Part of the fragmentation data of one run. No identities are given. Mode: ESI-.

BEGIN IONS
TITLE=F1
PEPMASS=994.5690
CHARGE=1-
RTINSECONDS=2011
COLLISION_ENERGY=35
509.4501 41
510.5324 13
539.5226 7
606.3503 4
623.5023 17
624.4792 6
738.4615 5
765.5750 100
766.6189 41
862.4822 83
863.6100 27
879.5411 68
880.6151 27
976.5439 60
977.5493 88
978.6367 30
END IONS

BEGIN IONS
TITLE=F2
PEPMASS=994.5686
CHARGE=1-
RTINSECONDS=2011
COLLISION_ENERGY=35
509.5044 41
539.4213 6
623.4927 17
652.4673 5
738.5043 6
747.5480 4
765.6011 100
862.4592 74
879.6497 66
976.5493 50
977.5248 57
END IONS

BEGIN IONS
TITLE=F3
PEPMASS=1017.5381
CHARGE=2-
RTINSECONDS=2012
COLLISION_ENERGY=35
781.5288 13
949.4374 8
955.8229 9
960.3386 5
964.7937 9
977.8926 25
986.8345 100
993.4756 26
994.4443 8
995.7764 22
999.8270 31
1023.5273 5
END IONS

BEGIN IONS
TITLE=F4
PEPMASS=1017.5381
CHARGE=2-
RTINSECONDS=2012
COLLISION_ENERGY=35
781.5319 19
878.5499 4
949.4977 9
955.5603 7
960.0022 4
964.5454 7
977.6945 22
986.6406 100
993.4788 29
995.7434 27
999.5995 27
1000.3340 7
1023.5083 8
1973.9471 19
END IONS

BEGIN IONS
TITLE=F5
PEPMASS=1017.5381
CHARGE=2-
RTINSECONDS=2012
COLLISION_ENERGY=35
781.5641 18
782.5708 9
878.4686 6
938.3788 4
949.5297 9
950.6301 6
964.9202 10
977.8898 30
978.6788 9
986.5596 46
987.2341 100
993.5128 26
994.5752 12
995.8350 30
996.6648 9
999.8687 38
1000.6895 18
1008.7051 12
1023.5957 5
END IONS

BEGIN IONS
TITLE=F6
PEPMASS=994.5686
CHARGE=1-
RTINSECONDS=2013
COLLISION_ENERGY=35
509.4449 41
510.4718 9
539.5040 7
606.3797 5
623.4497 20
624.4744 6
652.4683 4
738.4822 6
765.5654 100
766.6553 46
862.4958 84
863.5049 28
879.5579 68
880.6285 33
976.5337 56
977.5288 83
978.6344 30
END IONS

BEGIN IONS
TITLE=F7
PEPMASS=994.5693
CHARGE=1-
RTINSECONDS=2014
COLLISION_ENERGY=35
509.4458 37
510.5079 12
539.3857 7
606.3814 5
623.4299 21
624.5436 6
652.5715 5
738.4927 6
747.5610 5
765.5410 100
766.6451 41
861.8694 9
862.5465 70
863.5405 30
879.5747 70
880.5527 30
976.5215 57
977.5503 91
978.5640 31
END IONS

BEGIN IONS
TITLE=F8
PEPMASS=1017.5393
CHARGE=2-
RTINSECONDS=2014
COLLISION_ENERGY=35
781.5817 14
782.5956 11
932.4633 4
949.5686 5
950.5894 5
951.7217 4
956.2700 9
960.8207 7
965.2822 14
978.0476 26
978.8002 17
987.0576 100
987.7026 79
993.4941 23
994.5359 25
995.9907 37
996.7732 15
1000.3132 60
1001.1560 10
1009.0923 14
1024.5182 6
END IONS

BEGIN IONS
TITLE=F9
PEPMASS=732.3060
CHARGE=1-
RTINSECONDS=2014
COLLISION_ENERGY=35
472.3473 4
670.3362 10
671.4081 12
688.3368 5
696.3130 16
697.3826 15
714.3620 100
715.3424 83
END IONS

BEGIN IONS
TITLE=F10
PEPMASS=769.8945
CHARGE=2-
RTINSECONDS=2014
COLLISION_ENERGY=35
397.4425 8
490.8323 9
548.2172 8
566.2932 100
567.4998 14
584.2523 51
585.4016 9
601.3896 7
612.3087 11
620.9069 36
621.5081 18
657.5289 30
658.3635 9
671.4349 14
697.2580 27
717.1773 9
749.2480 59
752.3356 10
753.0677 7
761.3987 28
762.1559 10
849.5043 9
938.5226 10
939.5945 6
955.5978 92
956.6570 30
1394.7233 14
1395.8302 7
END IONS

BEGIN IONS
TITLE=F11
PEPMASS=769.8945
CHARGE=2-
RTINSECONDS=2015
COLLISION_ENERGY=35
397.4351 8
477.5099 7
491.0194 24
548.1915 12
557.4260 8
566.3008 94
567.3600 21
568.3795 7
584.2626 61
585.3998 16
612.1756 12
621.1092 54
657.5097 28
658.5026 8
671.5198 10
697.1860 34
749.2380 57
750.1063 8
752.3699 15
753.2365 9
761.5977 76
849.6835 9
938.5556 9
939.5773 8
955.5897 100
956.5766 39
957.8879 8
1394.6378 16
END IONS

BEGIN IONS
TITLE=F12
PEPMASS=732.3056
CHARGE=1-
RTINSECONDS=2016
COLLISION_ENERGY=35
472.2729 6
670.3546 10
671.3641 12
688.4394 5
696.3765 16
697.3710 16
714.3636 100
715.3613 82
END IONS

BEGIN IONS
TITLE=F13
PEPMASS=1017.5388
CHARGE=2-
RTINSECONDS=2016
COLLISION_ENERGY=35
781.5362 10
782.6294 7
956.2506 8
960.9192 6
965.2354 6
978.2202 26
979.1360 5
987.2914 100
988.1722 12
993.5049 13
994.5847 15
996.2744 27
1000.0497 21
1000.7831 27
1009.2231 10
1024.5510 4
END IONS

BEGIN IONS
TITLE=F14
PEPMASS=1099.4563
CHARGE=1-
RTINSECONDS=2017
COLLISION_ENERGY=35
569.3839 5
613.4156 9
711.3923 7
1008.6543 5
1009.4453 7
1017.8767 16
1037.4465 21
1053.8455 5
1054.9890 5
1055.6361 27
1063.4287 10
1081.4467 100
END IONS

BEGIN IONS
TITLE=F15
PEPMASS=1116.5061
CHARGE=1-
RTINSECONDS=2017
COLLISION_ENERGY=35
943.4412 9
987.5214 6
1028.4883 20
1054.4333 6
1072.4412 100
1098.4089 5
END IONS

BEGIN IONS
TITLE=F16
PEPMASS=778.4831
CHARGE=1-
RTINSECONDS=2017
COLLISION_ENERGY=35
226.1139 11
242.2176 11
292.2987 17
394.2410 5
420.3499 6
438.3286 100
535.6130 7
551.4820 7
760.5120 20
761.5342 4
END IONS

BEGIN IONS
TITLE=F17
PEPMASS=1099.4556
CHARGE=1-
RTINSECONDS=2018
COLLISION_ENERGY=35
613.3632 9
711.4406 8
1017.9246 13
1037.4484 21
1055.3547 30
1063.4762 9
1081.4563 100
END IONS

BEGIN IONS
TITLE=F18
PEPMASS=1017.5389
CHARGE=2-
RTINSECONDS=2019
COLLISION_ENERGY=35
781.5883 10
782.5919 8
938.8745 4
950.5938 4
956.4141 6
960.7781 4
965.3135 7
978.0208 13
978.7970 14
987.3306 100
988.1484 11
993.5042 13
994.5160 14
995.9286 18
996.6182 12
1000.3507 37
1001.0928 9
1009.0417 8
END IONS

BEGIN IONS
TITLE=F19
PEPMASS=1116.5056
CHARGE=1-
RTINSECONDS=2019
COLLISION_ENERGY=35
925.4670 4
943.5544 11
987.5104 7
1028.5535 20
1054.4478 6
1072.4891 100
1098.3854 5
END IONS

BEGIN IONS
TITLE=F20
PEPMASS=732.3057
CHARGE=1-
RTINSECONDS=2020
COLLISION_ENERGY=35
472.2343 4
670.3996 8
671.3489 11
688.3143 5
696.3561 11
697.3774 16
698.4147 4
714.3704 76
715.3448 100
716.3250 24
END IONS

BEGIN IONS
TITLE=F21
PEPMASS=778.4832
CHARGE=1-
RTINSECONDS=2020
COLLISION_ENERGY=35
226.2131 9
242.2310 11
292.2932 17
394.3950 5
420.3152 7
438.3686 100
535.4841 7
551.5311 9
760.5721 19
END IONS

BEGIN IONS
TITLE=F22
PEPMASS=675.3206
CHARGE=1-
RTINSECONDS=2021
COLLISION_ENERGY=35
429.2534 5
484.3555 5
528.3775 20
546.3637 11
613.3943 21
631.3986 47
657.3873 100
END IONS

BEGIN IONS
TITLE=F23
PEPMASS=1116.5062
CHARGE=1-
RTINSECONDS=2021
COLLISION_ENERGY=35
925.5651 5
943.5127 12
987.4861 7
1028.4763 20
1054.4751 5
1072.4799 100
1098.4591 5
END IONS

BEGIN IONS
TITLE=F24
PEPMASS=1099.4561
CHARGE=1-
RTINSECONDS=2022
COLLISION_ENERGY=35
569.3983 5
613.4284 10
711.3083 8
1008.8673 6
1017.5737 9
1018.2612 7
1019.4686 4
1037.4878 20
1054.3794 5
1055.5459 31
1063.5896 9
1081.4023 100
END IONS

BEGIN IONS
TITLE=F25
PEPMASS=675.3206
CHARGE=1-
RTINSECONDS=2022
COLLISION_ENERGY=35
429.3347 5
484.3201 6
528.3319 20
529.3903 6
546.3570 13
613.3884 19
614.4254 7
631.4029 49
632.3734 17
657.3858 100
658.3382 31
END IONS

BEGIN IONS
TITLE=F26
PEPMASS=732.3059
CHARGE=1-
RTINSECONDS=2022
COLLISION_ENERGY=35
670.3749 6
671.3349 11
696.3415 11
697.3829 16
698.4553 4
714.4074 85
715.3757 100
716.3215 20
END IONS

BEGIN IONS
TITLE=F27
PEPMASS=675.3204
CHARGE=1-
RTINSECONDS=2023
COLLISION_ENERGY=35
429.3260 4
484.3925 6
528.3907 20
546.4724 10
613.3307 22
631.4769 55
657.3561 100
END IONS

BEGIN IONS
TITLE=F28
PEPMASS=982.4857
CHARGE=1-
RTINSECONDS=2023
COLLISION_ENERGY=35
636.5184 5
754.4661 14
792.5149 7
798.5642 46
836.4026 11
920.4901 38
921.6315 7
938.5117 100
952.4802 6
964.4585 91
965.4771 19
END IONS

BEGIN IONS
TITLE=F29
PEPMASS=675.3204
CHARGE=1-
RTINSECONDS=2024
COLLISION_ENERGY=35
429.2648 6
484.3119 5
528.3310 20
529.3491 5
546.3629 15
613.4184 20
614.4542 6
631.4003 51
632.4673 16
657.4238 100
658.4061 34
END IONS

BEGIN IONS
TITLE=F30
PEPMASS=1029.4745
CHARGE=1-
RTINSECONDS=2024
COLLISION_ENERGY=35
856.5516 7
900.5215 5
941.5627 18
967.5168 5
985.4775 100
END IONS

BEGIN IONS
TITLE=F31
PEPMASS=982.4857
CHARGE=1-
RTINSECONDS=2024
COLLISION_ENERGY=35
636.4003 8
754.5010 11
755.5459 4
780.4415 5
781.4470 5
792.4801 6
798.4575 52
799.5726 20
836.4338 8
837.4708 5
920.5430 32
921.5089 21
922.4795 4
938.5032 100
939.5247 54
952.4967 6
964.4988 89
965.4905 65
966.4493 10
END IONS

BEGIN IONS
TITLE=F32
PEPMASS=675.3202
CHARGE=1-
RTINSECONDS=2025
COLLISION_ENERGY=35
429.3533 5
484.3138 6
528.3303 19
546.4312 11
613.3627 23
631.3863 49
657.3734 100
END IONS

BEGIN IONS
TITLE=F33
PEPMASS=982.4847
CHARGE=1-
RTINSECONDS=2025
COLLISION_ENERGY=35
636.3669 9
754.5011 11
780.4623 4
792.5212 7
798.5063 50
836.4326 9
920.4692 38
921.5685 7
938.5035 100
946.5073 4
952.5669 5
964.4650 96
965.4697 15
END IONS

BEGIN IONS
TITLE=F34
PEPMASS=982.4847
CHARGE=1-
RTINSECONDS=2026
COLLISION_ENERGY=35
636.3753 10
754.4897 12
755.5572 5
780.4415 6
781.5144 4
792.4438 7
798.4843 61
799.5054 20
836.3721 9
837.3722 5
920.4689 35
921.5504 26
938.5037 100
939.5237 46
952.4921 6
964.4971 99
965.4968 61
966.4684 7
END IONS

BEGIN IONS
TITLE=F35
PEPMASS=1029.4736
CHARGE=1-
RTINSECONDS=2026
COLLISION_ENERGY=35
856.4828 8
900.4163 5
941.4371 18
967.4849 4
985.4219 100
END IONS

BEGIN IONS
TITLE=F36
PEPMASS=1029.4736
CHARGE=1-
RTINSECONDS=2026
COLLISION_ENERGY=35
856.4318 6
857.5425 6
900.4847 6
941.4675 17
942.4979 17
967.5256 4
968.4174 4
985.4755 100
986.4796 90
END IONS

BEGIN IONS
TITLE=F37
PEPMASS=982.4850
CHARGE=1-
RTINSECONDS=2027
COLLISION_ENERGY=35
636.3655 7
754.5033 13
780.4329 5
792.4827 8
798.4508 45
836.4020 9
920.5032 32
921.5699 6
938.5139 100
952.5913 5
964.4480 95
965.4573 18
END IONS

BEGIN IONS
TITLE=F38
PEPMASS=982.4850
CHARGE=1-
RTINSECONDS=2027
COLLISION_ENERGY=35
539.3755 4
636.3341 10
754.4283 12
755.5137 4
780.4486 5
792.4120 8
798.4967 55
799.5828 16
836.4209 8
920.5459 36
921.4976 25
938.4995 100
939.5931 44
947.5013 4
952.5447 6
964.4607 99
965.4995 63
966.5312 8
END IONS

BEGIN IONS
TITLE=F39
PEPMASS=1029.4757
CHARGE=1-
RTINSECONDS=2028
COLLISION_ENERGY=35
856.5435 9
900.5551 5
941.5063 17
967.5476 4
985.4441 100
END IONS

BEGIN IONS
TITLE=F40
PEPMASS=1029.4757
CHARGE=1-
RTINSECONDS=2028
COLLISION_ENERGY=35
856.4724 8
857.5662 6
900.4812 6
901.5245 4
941.4620 15
942.5563 17
967.5227 4
985.4625 100
986.4781 87
END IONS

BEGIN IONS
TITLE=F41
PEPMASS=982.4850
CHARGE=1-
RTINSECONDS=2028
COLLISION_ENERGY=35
637.5362 6
755.4965 9
793.4985 7
798.6893 14
799.5408 41
800.5840 7
837.4941 8
921.4946 34
922.5240 15
938.7913 9
939.5110 89
940.5431 25
953.4637 6
965.4963 100
966.4761 41
967.4274 6
END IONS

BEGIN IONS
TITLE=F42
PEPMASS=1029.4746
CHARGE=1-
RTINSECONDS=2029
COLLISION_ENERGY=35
856.5046 8
857.5920 4
900.5376 6
941.5056 16
942.6118 11
967.5320 5
985.4817 100
986.4901 64
END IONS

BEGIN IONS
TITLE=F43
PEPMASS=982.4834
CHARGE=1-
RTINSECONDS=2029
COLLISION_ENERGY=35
637.3846 6
755.4635 10
793.4797 6
798.5830 10
799.5084 40
800.5267 8
837.5137 5
921.4598 33
922.5190 13
939.4801 100
940.5555 23
953.4614 5
965.5380 96
966.5189 42
967.4902 5
END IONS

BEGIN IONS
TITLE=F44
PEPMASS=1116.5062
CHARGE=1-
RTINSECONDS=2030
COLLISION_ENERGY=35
943.4869 10
944.5334 4
987.4542 7
1028.4927 15
1029.4919 10
1054.5020 5
1072.5027 100
1073.4813 52
1098.4177 4
END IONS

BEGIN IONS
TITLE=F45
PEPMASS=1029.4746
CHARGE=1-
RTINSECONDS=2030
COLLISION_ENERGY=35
857.5132 7
858.5388 6
942.5033 15
943.4814 17
968.5337 4
969.4301 5
986.4690 92
987.4790 100
END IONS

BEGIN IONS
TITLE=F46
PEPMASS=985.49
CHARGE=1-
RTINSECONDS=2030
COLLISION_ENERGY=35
637.4046 4
638.3738 5
756.5529 8
794.5305 4
799.6754 18
800.5328 34
801.6326 6
838.4851 6
921.8171 5
922.5581 28
923.4960 14
939.8274 13
940.5909 87
941.5571 22
954.5282 6
966.4899 100
967.4961 44
968.6025 4
END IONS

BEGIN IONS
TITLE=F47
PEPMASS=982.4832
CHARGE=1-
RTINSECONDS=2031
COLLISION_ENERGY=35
637.4893 7
755.4720 9
793.4429 6
798.7275 15
799.5120 41
800.5341 9
837.4398 5
921.6193 32
922.5016 16
939.4825 100
940.5270 24
953.5164 7
965.5220 100
966.4993 42
END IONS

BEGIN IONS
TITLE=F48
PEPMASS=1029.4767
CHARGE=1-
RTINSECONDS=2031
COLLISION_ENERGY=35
857.5203 8
858.4802 6
901.4994 5
902.5619 5
942.5251 15
943.4592 17
969.5072 5
985.8513 15
986.5498 92
987.4602 100
END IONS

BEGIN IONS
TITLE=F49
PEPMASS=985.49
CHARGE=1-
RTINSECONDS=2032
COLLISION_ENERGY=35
637.3925 4
756.5525 7
794.5286 5
799.5508 14
800.5375 38
801.6105 7
838.5640 6
921.9232 6
922.5950 26
923.5532 15
940.4944 100
941.5972 23
954.5527 5
966.5299 95
967.5186 37
968.5244 6
END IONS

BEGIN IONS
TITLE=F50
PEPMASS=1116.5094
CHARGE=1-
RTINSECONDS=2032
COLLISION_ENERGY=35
943.4413 10
944.5034 6
987.4473 8
988.6418 5
1028.4980 19
1029.6006 13
1054.4054 5
1072.5431 100
1073.4912 67
1098.4482 5
END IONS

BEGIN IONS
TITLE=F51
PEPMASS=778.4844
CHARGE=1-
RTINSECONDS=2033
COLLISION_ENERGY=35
226.2188 12
242.1039 11
292.2734 12
394.3895 6
420.3023 5
438.3060 100
535.5018 7
551.3873 8
760.5239 17
END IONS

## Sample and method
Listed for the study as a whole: food metagenome, blank sample
Instrument: LTQ-FT (Thermo Fisher Scientific)
Run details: organism: food metagenome; food: Yogurt
Project: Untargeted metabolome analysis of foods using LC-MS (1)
